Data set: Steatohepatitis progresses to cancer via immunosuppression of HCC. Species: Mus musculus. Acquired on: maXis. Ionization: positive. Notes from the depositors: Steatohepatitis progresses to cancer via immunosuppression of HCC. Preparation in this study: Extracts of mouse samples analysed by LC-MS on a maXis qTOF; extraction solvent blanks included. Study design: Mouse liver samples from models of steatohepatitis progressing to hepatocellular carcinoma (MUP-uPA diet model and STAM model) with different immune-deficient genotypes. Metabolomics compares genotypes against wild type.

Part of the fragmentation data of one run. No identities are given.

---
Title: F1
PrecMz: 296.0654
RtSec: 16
peakList:
  86.0973: 3
  104.1084: 24
  105.1106: 4
  112.8944: 1
  114.8945: 1
  143.9482: 1
  147.0749: 1
  147.1120: 1
  148.0039: 3
  149.9897: 1
  152.0399: 1
  166.9894: 1
  169.0558: 1
  169.0960: 2
  169.9901: 1
  170.0443: 2
  171.0192: 1
  171.0837: 1
  173.0327: 1
  181.9572: 1
  185.9563: 2
  192.0106: 1
  197.1089: 1
  203.0368: 1
  208.0509: 1
  208.2072: 1
  208.9654: 1
  212.0974: 1
  213.1075: 1
  229.9803: 1
  236.9923: 16
  237.9979: 1
  238.9854: 1
  245.9981: 1
  251.0241: 1
  296.0660: 100

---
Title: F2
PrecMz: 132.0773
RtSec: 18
peakList:
  86.0980: 80
  87.1012: 3
  90.0561: 14
  132.0770: 100

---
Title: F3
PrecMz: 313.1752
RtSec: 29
peakList:
  86.0993: 6
  97.1009: 4
  111.0736: 3
  116.0675: 4
  119.0511: 6
  123.0279: 2
  123.0439: 10
  132.1034: 20
  136.0762: 34
  137.0768: 5
  147.0348: 3
  165.0528: 41
  166.0587: 4
  167.1398: 2
  175.1185: 4
  176.0064: 2
  182.0808: 100
  183.0859: 9
  199.1060: 3
  215.1387: 3
  247.2432: 2
  250.1049: 2
  265.2505: 4
  296.1135: 8
  311.2934: 3

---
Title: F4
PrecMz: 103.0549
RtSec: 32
peakList:
  77.0404: 8
  103.0554: 100

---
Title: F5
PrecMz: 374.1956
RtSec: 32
peakList:
  84.0828: 15
  86.0987: 81
  87.1003: 15
  118.0841: 21
  120.0519: 15
  120.0789: 30
  127.0489: 45
  129.1002: 41
  131.0437: 14
  132.0993: 100
  133.0597: 15
  133.1074: 38
  143.1100: 15
  147.0747: 26
  147.0974: 27
  147.1188: 17
  157.1270: 14
  166.0628: 15
  166.0866: 54
  180.0644: 20
  182.0789: 35
  183.1127: 33
  187.0734: 14
  201.1247: 19
  204.1315: 18
  211.1059: 17
  227.0601: 25
  229.1172: 15
  247.2512: 17
  262.0949: 18
  263.2088: 16
  263.2314: 18
  265.2323: 17
  269.8711: 16
  350.1227: 19
  372.2357: 20

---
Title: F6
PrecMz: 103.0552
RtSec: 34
peakList:
  77.0390: 9
  84.9624: 9
  103.0544: 100

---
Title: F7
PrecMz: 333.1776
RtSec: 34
peakList:
  84.0451: 2
  84.0838: 2
  86.0990: 5
  120.0821: 70
  121.0856: 6
  130.0493: 3
  131.0536: 4
  132.1015: 4
  136.0717: 3
  147.1097: 3
  150.0607: 3
  151.0483: 2
  154.0813: 2
  157.0706: 2
  157.1333: 5
  159.0928: 4
  166.0866: 100
  167.0911: 14
  173.1270: 3
  182.0762: 6
  187.1109: 2
  201.1227: 2
  203.1404: 3
  204.0634: 7
  212.1123: 2
  216.0917: 2
  217.0812: 3
  229.1131: 3
  242.1505: 3
  247.1308: 3
  273.1039: 3
  313.2652: 3
  331.1900: 3
  331.2374: 9

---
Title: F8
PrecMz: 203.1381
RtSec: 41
peakList:
  81.0713: 8
  85.0462: 6
  86.0978: 95
  87.0999: 12
  88.0412: 8
  120.0826: 10
  123.0745: 6
  126.0557: 9
  132.1009: 49
  132.9522: 7
  132.9753: 8
  133.1034: 8
  157.1358: 15
  158.1160: 8
  172.1041: 4
  175.1172: 7
  175.9832: 8
  177.9765: 7
  181.9529: 4
  185.1242: 9
  186.0843: 5
  196.0748: 5
  197.0286: 4
  199.9784: 7
  203.1367: 100

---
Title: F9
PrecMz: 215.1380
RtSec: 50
peakList:
  84.0832: 8
  86.0988: 22
  108.0419: 9
  110.0722: 11
  116.0688: 7
  118.0888: 13
  125.0312: 15
  137.0577: 12
  150.9700: 13
  154.1209: 11
  155.9697: 9
  156.0712: 9
  165.0146: 10
  182.1174: 8
  182.9925: 11
  183.9919: 15
  188.1406: 10
  190.9907: 15
  200.1465: 21
  209.9842: 9
  215.1358: 100

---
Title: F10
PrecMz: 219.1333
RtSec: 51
peakList:
  86.0973: 28
  128.0171: 3
  128.1089: 4
  132.0999: 25
  133.1069: 4
  141.0652: 3
  144.0010: 3
  146.0602: 5
  156.0761: 9
  157.1074: 4
  158.0618: 5
  165.0869: 5
  173.1297: 12
  174.1368: 3
  183.0186: 3
  184.0942: 3
  193.0371: 3
  197.0597: 2
  202.1022: 3
  212.8041: 6
  217.1498: 3
  219.1314: 100

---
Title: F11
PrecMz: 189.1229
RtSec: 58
peakList:
  77.0972: 2
  84.0889: 3
  84.9591: 2
  86.0976: 82
  95.0873: 3
  113.9652: 2
  119.0853: 2
  120.0485: 3
  132.1009: 12
  133.1049: 4
  142.9593: 2
  143.1170: 38
  144.0003: 2
  144.1141: 2
  158.1055: 2
  171.1133: 3
  178.9815: 2
  179.9833: 2
  183.9591: 2
  187.1458: 2
  189.1214: 100

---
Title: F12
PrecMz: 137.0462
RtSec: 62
peakList:
  119.0355: 8
  128.9388: 5
  137.0458: 100

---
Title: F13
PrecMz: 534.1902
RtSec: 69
peakList:
  112.0433: 10
  137.0604: 13
  152.0542: 13
  159.0296: 10
  165.0201: 12
  171.1139: 15
  176.0396: 20
  177.0402: 11
  178.0532: 12
  196.0656: 26
  199.0504: 10
  222.0431: 44
  225.0605: 11
  232.0949: 9
  240.0533: 67
  244.0556: 14
  261.0247: 12
  268.0547: 14
  302.1359: 9
  320.0862: 11
  323.1081: 10
  326.0866: 14
  345.0982: 9
  345.1902: 11
  360.2108: 9
  368.8325: 9
  369.1117: 100
  370.1133: 33
  387.1207: 67
  388.1398: 19
  391.1126: 10
  392.1571: 10
  398.1480: 10
  431.3148: 13
  531.3096: 10
  532.3102: 11

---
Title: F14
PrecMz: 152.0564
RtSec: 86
peakList:
  97.0651: 10
  108.9407: 6
  112.0871: 7
  126.0891: 6
  130.0152: 7
  135.0264: 8
  147.0318: 8
  148.9684: 9
  152.0588: 100

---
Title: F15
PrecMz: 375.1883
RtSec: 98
peakList:
  86.0977: 98
  101.0725: 23
  102.0542: 25
  118.0842: 16
  129.0637: 22
  129.0983: 22
  131.1189: 16
  147.0775: 26
  157.1000: 24
  171.1104: 17
  183.1135: 26
  186.0848: 16
  187.1100: 24
  189.1237: 21
  200.1440: 23
  201.1259: 41
  203.1470: 16
  204.0946: 16
  212.1026: 32
  213.0790: 17
  215.1357: 38
  219.0922: 19
  228.1357: 27
  229.1167: 49
  243.1284: 47
  245.0747: 21
  245.1066: 22
  261.1226: 20
  262.0966: 19
  286.1317: 19
  329.1564: 16
  355.1988: 19
  357.1734: 22
  358.1630: 29
  373.2011: 26
  375.1909: 100

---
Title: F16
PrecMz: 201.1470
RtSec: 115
peakList:
  84.0458: 4
  84.0824: 7
  86.0981: 100
  87.1006: 3
  110.0707: 4
  114.0965: 3
  115.0897: 3
  116.0710: 10
  117.0620: 2
  120.0818: 2
  129.1037: 5
  133.9600: 2
  138.1321: 7
  140.1053: 2
  143.0823: 2
  143.1531: 5
  144.0800: 4
  156.1103: 8
  158.1156: 2
  159.0932: 3
  175.1185: 50
  176.1140: 5
  178.1059: 3
  178.8101: 4
  181.1698: 3
  183.1116: 3
  185.1045: 4
  188.0708: 6
  192.1416: 4
  193.1251: 4
  195.1190: 2
  199.1884: 3
  201.1473: 45

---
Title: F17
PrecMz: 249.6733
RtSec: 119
peakList:
  84.0823: 6
  86.0977: 100
  87.1019: 8
  100.0753: 2
  110.0732: 10
  116.0706: 4
  120.0800: 3
  129.1066: 4
  130.0982: 7
  138.0676: 5
  140.0825: 6
  147.1133: 3
  156.0739: 4
  158.0928: 4
  175.1190: 36
  176.1194: 3
  185.0967: 3
  199.1800: 62
  200.1824: 9
  201.1266: 4
  209.1047: 2
  211.1501: 2
  216.1284: 2
  226.1366: 5
  227.1744: 27
  228.1779: 3
  229.1877: 2
  239.1192: 2
  240.1293: 3
  243.8090: 2
  248.1622: 2

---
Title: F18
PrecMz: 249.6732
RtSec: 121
peakList:
  86.0981: 100
  87.1014: 8
  110.0713: 3
  112.0875: 4
  116.0722: 5
  120.0813: 4
  129.1032: 5
  140.0840: 3
  147.1103: 2
  158.0924: 8
  175.1185: 45
  176.1215: 3
  199.1805: 55
  200.1830: 10
  227.1446: 2
  227.1755: 25
  228.1869: 2
  230.1519: 2

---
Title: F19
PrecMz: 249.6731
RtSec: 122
peakList:
  84.0820: 3
  86.0979: 100
  87.1016: 4
  110.0728: 4
  112.0864: 3
  115.0860: 4
  116.0717: 4
  120.0803: 2
  130.1003: 5
  140.0806: 3
  156.0766: 2
  157.1059: 4
  158.0905: 4
  175.1188: 48
  176.1226: 4
  185.1009: 3
  195.1123: 3
  199.1794: 59
  200.1812: 7
  227.1748: 19
  228.1766: 5

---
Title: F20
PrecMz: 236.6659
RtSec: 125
peakList:
  84.0837: 19
  86.0978: 100
  87.1011: 6
  90.0564: 3
  101.1063: 2
  104.0523: 3
  110.0743: 2
  112.0961: 2
  116.0697: 4
  120.0776: 5
  129.1012: 14
  130.0877: 11
  136.0770: 3
  143.1195: 2
  147.1130: 21
  156.0778: 13
  157.1332: 46
  158.0903: 3
  158.1380: 4
  175.1169: 23
  177.1235: 3
  178.1388: 3
  185.1287: 10
  190.0710: 3
  190.1254: 3
  199.1797: 26
  200.1831: 6
  201.1454: 6
  211.1361: 5
  219.1554: 2
  226.1530: 9
  227.1763: 5
  228.1769: 8
  229.1631: 2

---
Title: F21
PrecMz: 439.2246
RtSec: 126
peakList:
  86.0999: 3
  102.0561: 2
  110.0724: 14
  116.0701: 5
  136.0777: 3
  143.1181: 19
  156.0773: 4
  171.0761: 2
  171.1120: 31
  171.1500: 4
  172.1155: 2
  196.0582: 2
  199.1081: 7
  212.1035: 2
  213.0854: 4
  213.1254: 5
  215.1363: 17
  216.1436: 2
  221.1022: 5
  227.1015: 7
  230.1101: 5
  231.0977: 3
  235.1185: 4
  267.1101: 3
  328.1872: 4
  334.1872: 3
  354.1713: 100
  354.6719: 27
  355.1743: 5
  356.1441: 3
  389.6892: 7
  396.1513: 3
  424.1424: 5
  437.2081: 2
  437.2523: 2
  439.2256: 27

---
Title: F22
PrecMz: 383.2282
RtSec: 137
peakList:
  84.0820: 5
  86.0985: 19
  110.0723: 7
  116.0718: 4
  120.0838: 4
  127.0864: 12
  129.1000: 7
  136.0754: 6
  155.0809: 19
  169.1316: 3
  173.0887: 6
  173.1283: 17
  178.1343: 4
  182.0799: 7
  187.1419: 3
  195.1140: 3
  201.1235: 16
  203.1058: 2
  213.1232: 2
  215.1181: 3
  215.1396: 8
  223.1513: 2
  229.1546: 50
  230.1590: 4
  233.0969: 3
  240.1752: 2
  244.1638: 4
  251.1499: 5
  252.1313: 3
  270.1394: 4
  272.1585: 3
  286.1750: 14
  372.2092: 3
  380.7215: 3
  381.6960: 3
  383.2269: 100

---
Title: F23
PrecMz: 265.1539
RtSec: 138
peakList:
  84.0825: 6
  86.0990: 22
  106.0472: 5
  110.0703: 4
  110.0985: 3
  116.0718: 14
  120.0813: 26
  121.0825: 9
  129.1064: 11
  130.0672: 4
  132.0742: 3
  136.0744: 4
  143.1192: 11
  155.0813: 3
  157.0954: 4
  158.0918: 4
  166.0858: 52
  170.0585: 4
  175.1498: 3
  219.1459: 4
  230.1201: 3
  232.0889: 3
  237.1670: 3
  242.1869: 5
  244.1449: 3
  245.0803: 3
  252.0949: 3
  258.1612: 3
  260.1649: 3
  265.1527: 100

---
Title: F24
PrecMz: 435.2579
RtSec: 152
peakList:
  84.0824: 6
  86.0984: 31
  87.1032: 5
  104.0538: 5
  120.0820: 9
  129.1030: 15
  130.0858: 6
  155.0792: 11
  173.1298: 10
  185.1644: 50
  186.1258: 6
  186.1681: 7
  199.1067: 15
  201.1230: 15
  204.1351: 9
  213.1588: 41
  214.1622: 8
  215.1364: 8
  219.0786: 10
  227.1023: 21
  243.1295: 5
  247.0745: 16
  263.1384: 28
  318.1778: 11
  329.1818: 100
  329.6805: 19
  330.1865: 6
  340.1875: 8
  346.1382: 5
  414.2357: 6
  431.2614: 8
  432.2527: 5
  432.7357: 5
  433.2211: 6
  433.2560: 8
  435.2542: 13

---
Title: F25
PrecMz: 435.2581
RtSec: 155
peakList:
  84.0820: 9
  86.0977: 39
  87.1013: 5
  120.0794: 19
  127.0866: 5
  129.1017: 13
  130.0858: 7
  147.1119: 6
  173.1280: 9
  185.1644: 72
  186.1221: 6
  186.1673: 9
  187.1076: 6
  199.1069: 18
  201.1219: 7
  204.1342: 11
  213.1592: 48
  214.1604: 10
  215.1380: 8
  219.0785: 6
  227.1041: 15
  247.0759: 9
  263.1395: 9
  283.1386: 6
  300.1633: 5
  301.1512: 7
  318.1731: 7
  329.1806: 100
  329.6830: 28
  330.1822: 12
  340.1871: 5
  385.7241: 6
  431.2606: 10
  433.2518: 15
  433.7353: 5
  435.2595: 22

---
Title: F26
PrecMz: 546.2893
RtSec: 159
peakList:
  86.0977: 37
  116.0697: 18
  120.0821: 8
  136.0787: 10
  143.1174: 15
  171.1150: 7
  173.1278: 8
  183.1130: 9
  187.1072: 7
  199.1806: 8
  200.1397: 11
  201.1222: 13
  213.1581: 7
  215.1393: 18
  216.0999: 6
  217.1187: 12
  226.1225: 6
  228.1333: 8
  229.1178: 9
  229.1539: 11
  233.1286: 36
  261.1210: 20
  268.1651: 6
  279.1279: 12
  300.1556: 8
  376.1905: 50
  377.1831: 14
  399.2204: 7
  429.2039: 9
  429.2555: 7
  431.2263: 14
  543.3140: 21
  543.7706: 8
  543.9406: 8
  544.2979: 29
  546.2886: 100

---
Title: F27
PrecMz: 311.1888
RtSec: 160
peakList:
  83.0862: 9
  84.0471: 9
  84.0850: 16
  86.0978: 79
  87.0571: 7
  104.0540: 9
  110.0725: 27
  120.0817: 37
  121.0849: 11
  129.1021: 50
  130.0858: 7
  136.0771: 9
  147.1142: 9
  157.1328: 100
  166.0600: 19
  173.0314: 7
  181.1089: 6
  185.1286: 34
  193.1228: 6
  199.1787: 9
  201.1205: 11
  207.1239: 11
  209.1041: 9
  217.0872: 8
  235.1149: 33
  236.1217: 9
  237.0980: 6
  242.1674: 7
  244.1647: 8
  255.0582: 7
  265.2438: 7
  271.1826: 8
  302.1864: 7
  305.8431: 10
  306.1559: 14
  307.0825: 6

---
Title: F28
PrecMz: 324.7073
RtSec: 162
peakList:
  83.0652: 5
  84.0818: 29
  86.0981: 100
  87.1026: 7
  108.0180: 5
  118.0855: 5
  120.0816: 56
  121.0865: 6
  129.1021: 10
  130.0852: 8
  136.0770: 6
  147.0755: 5
  147.1122: 24
  185.1309: 5
  186.1206: 10
  187.1107: 5
  188.1102: 9
  191.1153: 10
  199.1811: 93
  200.1831: 11
  204.1347: 32
  205.0985: 5
  207.1126: 5
  211.1022: 9
  227.1745: 22
  228.1825: 5
  243.1336: 5
  261.1536: 9
  275.1709: 20
  276.1752: 9
  309.1543: 5
  314.1769: 7
  318.1922: 5
  322.6987: 7
  323.1083: 9
  324.7031: 29

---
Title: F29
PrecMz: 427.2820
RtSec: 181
peakList:
  84.0821: 5
  86.0990: 23
  87.0559: 3
  101.0744: 5
  110.0728: 32
  111.0728: 3
  116.0723: 7
  120.0781: 4
  129.1031: 14
  136.0782: 6
  157.1357: 4
  159.0926: 3
  173.1262: 7
  175.1167: 6
  178.1360: 4
  185.1661: 19
  186.1232: 8
  186.1680: 4
  187.1065: 3
  196.1437: 4
  201.1220: 4
  213.1587: 17
  214.1558: 3
  215.1347: 11
  223.1564: 9
  227.1823: 4
  229.1556: 25
  244.1269: 3
  251.1497: 6
  264.1441: 3
  283.1390: 6
  321.2159: 5
  361.1971: 3
  425.2407: 4
  425.7653: 100
  427.2768: 23

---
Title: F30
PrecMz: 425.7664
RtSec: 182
peakList:
  84.0816: 4
  86.0978: 24
  87.1028: 3
  110.0729: 15
  116.0716: 5
  120.0789: 6
  129.1017: 5
  136.0755: 4
  159.0954: 4
  173.1299: 4
  175.1206: 4
  178.1367: 3
  185.1624: 18
  197.1260: 4
  199.1818: 4
  201.1222: 6
  213.1615: 11
  214.1606: 3
  215.1361: 5
  217.1534: 3
  223.1564: 11
  229.1544: 23
  235.1130: 5
  242.1478: 4
  243.1503: 3
  244.1397: 4
  285.1508: 3
  312.2253: 3
  314.2037: 3
  316.1875: 3
  321.2043: 4
  420.4818: 3
  423.2623: 4
  424.2339: 6
  424.2447: 8
  425.7661: 100

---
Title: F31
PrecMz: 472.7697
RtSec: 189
peakList:
  84.0462: 4
  86.0979: 34
  101.0721: 9
  120.0815: 5
  129.1013: 4
  143.1203: 7
  169.1331: 9
  171.1118: 5
  175.1201: 6
  197.1266: 7
  201.1221: 3
  214.1519: 4
  215.1143: 4
  215.1387: 7
  229.1543: 7
  231.1115: 7
  232.1381: 6
  242.1490: 22
  243.1344: 6
  248.1366: 4
  259.1776: 4
  276.1323: 3
  299.1669: 4
  331.2059: 5
  343.1935: 4
  352.1991: 12
  352.7005: 5
  370.2092: 13
  408.7401: 8
  409.2373: 3
  411.2353: 7
  428.2612: 52
  429.2627: 11
  437.2458: 3
  464.2583: 4
  472.7705: 100

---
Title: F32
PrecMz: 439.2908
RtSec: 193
peakList:
  86.0984: 34
  116.0699: 14
  117.0763: 5
  120.0818: 29
  129.0678: 5
  129.1003: 10
  130.0514: 5
  132.0816: 8
  136.0766: 12
  156.0773: 6
  165.1000: 5
  183.1487: 52
  185.1654: 13
  197.1292: 6
  201.1198: 7
  210.1080: 5
  211.1432: 51
  212.1410: 5
  213.1592: 16
  215.1367: 5
  229.1540: 98
  230.1218: 5
  230.1561: 10
  254.1568: 4
  276.1349: 9
  324.1932: 5
  324.2271: 18
  325.2273: 5
  326.2049: 15
  326.2389: 9
  327.2068: 4
  381.2541: 4
  436.7568: 6
  437.2392: 8
  437.2736: 5
  439.2887: 100

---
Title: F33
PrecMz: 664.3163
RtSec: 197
peakList:
  86.0976: 19
  120.0791: 6
  143.1185: 8
  161.0793: 6
  169.0964: 7
  171.1142: 12
  183.1133: 10
  185.0907: 5
  186.1246: 13
  189.0702: 15
  201.1231: 9
  214.1200: 8
  217.1328: 13
  228.1068: 5
  228.1369: 6
  229.1146: 7
  229.1540: 9
  240.1335: 5
  242.1836: 6
  243.1140: 9
  259.1020: 8
  285.1617: 12
  302.1467: 8
  344.1851: 5
  365.1779: 5
  371.1779: 6
  416.1982: 18
  441.2289: 9
  470.2484: 10
  487.2623: 13
  515.2701: 22
  516.2625: 10
  661.3480: 21
  661.8297: 11
  662.3409: 18
  664.3185: 100

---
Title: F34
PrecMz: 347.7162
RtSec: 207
peakList:
  84.0472: 8
  84.0815: 7
  86.0975: 100
  101.0745: 6
  104.0526: 6
  110.0722: 11
  119.0465: 5
  129.1002: 8
  132.0997: 28
  138.0674: 5
  159.0964: 6
  159.1121: 7
  169.1308: 7
  175.1232: 6
  178.0915: 5
  184.0999: 5
  201.1244: 8
  203.1379: 9
  206.1309: 7
  217.1017: 7
  223.1524: 19
  224.8510: 5
  251.1521: 16
  254.1168: 6
  254.1476: 5
  282.1567: 12
  299.1228: 5
  327.1901: 6
  337.6952: 6
  342.6937: 7
  343.1747: 5
  346.1546: 5

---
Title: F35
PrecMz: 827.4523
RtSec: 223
peakList:
  129.1006: 8
  157.1321: 15
  169.0897: 7
  172.1131: 7
  180.1008: 6
  183.1120: 10
  183.1422: 6
  185.1268: 20
  186.1277: 6
  199.1061: 15
  213.1197: 6
  214.1609: 6
  227.1035: 13
  242.1503: 26
  327.2336: 7
  339.1998: 6
  342.1288: 16
  343.1266: 11
  355.2325: 12
  455.2125: 8
  456.2414: 7
  473.2217: 65
  474.2376: 18
  505.1942: 8
  565.3278: 6
  598.3055: 8
  671.3571: 6
  691.4243: 8
  823.4449: 7
  824.3957: 7
  824.4814: 6
  824.9431: 13
  825.4260: 10
  825.5024: 9
  825.9445: 7
  827.4512: 100

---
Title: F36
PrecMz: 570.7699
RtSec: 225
peakList:
  86.0995: 59
  116.0690: 29
  120.0810: 100
  129.1031: 41
  132.1036: 30
  147.0778: 31
  156.0826: 29
  159.0944: 35
  183.1425: 31
  185.1276: 31
  187.1464: 34
  195.1065: 29
  197.1267: 34
  199.1080: 50
  201.1216: 42
  213.1213: 89
  214.1223: 34
  215.1371: 27
  229.1563: 30
  247.1163: 29
  302.1461: 56
  341.1849: 44
  395.1935: 29
  466.7084: 31
  468.2487: 34
  473.2210: 31
  516.2963: 45
  564.3047: 44
  567.6446: 28
  567.8157: 49
  568.3079: 94
  568.8373: 38
  568.9797: 28

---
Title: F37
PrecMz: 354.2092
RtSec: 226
peakList:
  84.0870: 30
  86.0972: 79
  88.0435: 32
  110.0722: 100
  120.0837: 34
  123.0581: 24
  132.1040: 19
  156.1010: 21
  173.1229: 25
  179.1455: 21
  201.1204: 26
  217.0912: 23
  229.1512: 25
  230.0435: 25
  251.1525: 27
  264.2365: 19
  270.0150: 24
  279.1476: 21
  280.9979: 31
  292.1203: 23
  298.2463: 35
  306.1068: 20
  332.8629: 21
  333.1519: 20
  334.6727: 25
  335.8492: 25
  338.1780: 21
  345.7036: 35
  347.1718: 34
  348.1534: 36
  350.8659: 27
  352.2209: 73
  354.2045: 36

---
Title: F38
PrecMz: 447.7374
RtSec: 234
peakList:
  86.0986: 29
  102.0381: 4
  104.0550: 5
  116.0746: 3
  120.0816: 7
  129.1005: 6
  136.0733: 4
  156.0482: 8
  180.1850: 3
  183.1504: 14
  185.1023: 6
  187.0820: 6
  196.1309: 3
  199.0891: 13
  199.1430: 3
  215.1385: 4
  217.1304: 4
  227.0842: 16
  243.1312: 3
  254.1614: 6
  270.1284: 4
  302.1483: 6
  303.1598: 5
  312.7194: 4
  313.1889: 4
  318.1812: 5
  340.1680: 3
  349.7087: 4
  358.7358: 3
  383.2242: 7
  383.7386: 3
  385.1699: 3
  438.2164: 5
  444.8977: 5
  445.2638: 6
  447.7396: 100

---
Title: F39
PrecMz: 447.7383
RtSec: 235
peakList:
  84.0830: 14
  86.0979: 20
  101.0719: 9
  116.0699: 8
  121.0835: 9
  127.0894: 7
  129.1047: 13
  136.0756: 14
  159.0909: 7
  160.1325: 7
  173.1273: 8
  175.1166: 8
  183.1477: 7
  185.1055: 10
  187.1115: 12
  199.0913: 26
  200.0954: 8
  201.1172: 8
  215.1089: 8
  217.1344: 8
  243.8129: 6
  245.1440: 7
  250.1676: 9
  254.1625: 7
  255.1639: 8
  260.1253: 7
  263.1406: 9
  279.1692: 10
  300.1975: 6
  302.1476: 12
  305.1156: 8
  328.1551: 7
  439.2559: 7
  445.2120: 11
  445.2686: 6
  447.7429: 100

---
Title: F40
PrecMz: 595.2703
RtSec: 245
peakList:
  173.1275: 3
  183.1525: 2
  225.1759: 3
  227.1513: 4
  241.1496: 2
  244.1629: 2
  301.1586: 2
  327.2095: 2
  337.2501: 3
  410.2340: 2
  462.2620: 6
  463.2702: 2
  476.1450: 2
  480.2795: 7
  488.2150: 4
  500.2178: 2
  508.9438: 3
  518.2256: 13
  519.2293: 2
  524.2578: 2
  536.2347: 36
  537.2416: 11
  538.2316: 7
  554.1190: 3
  554.2457: 100
  555.2498: 23
  556.2395: 10
  572.2565: 28
  573.2606: 6
  574.2482: 6
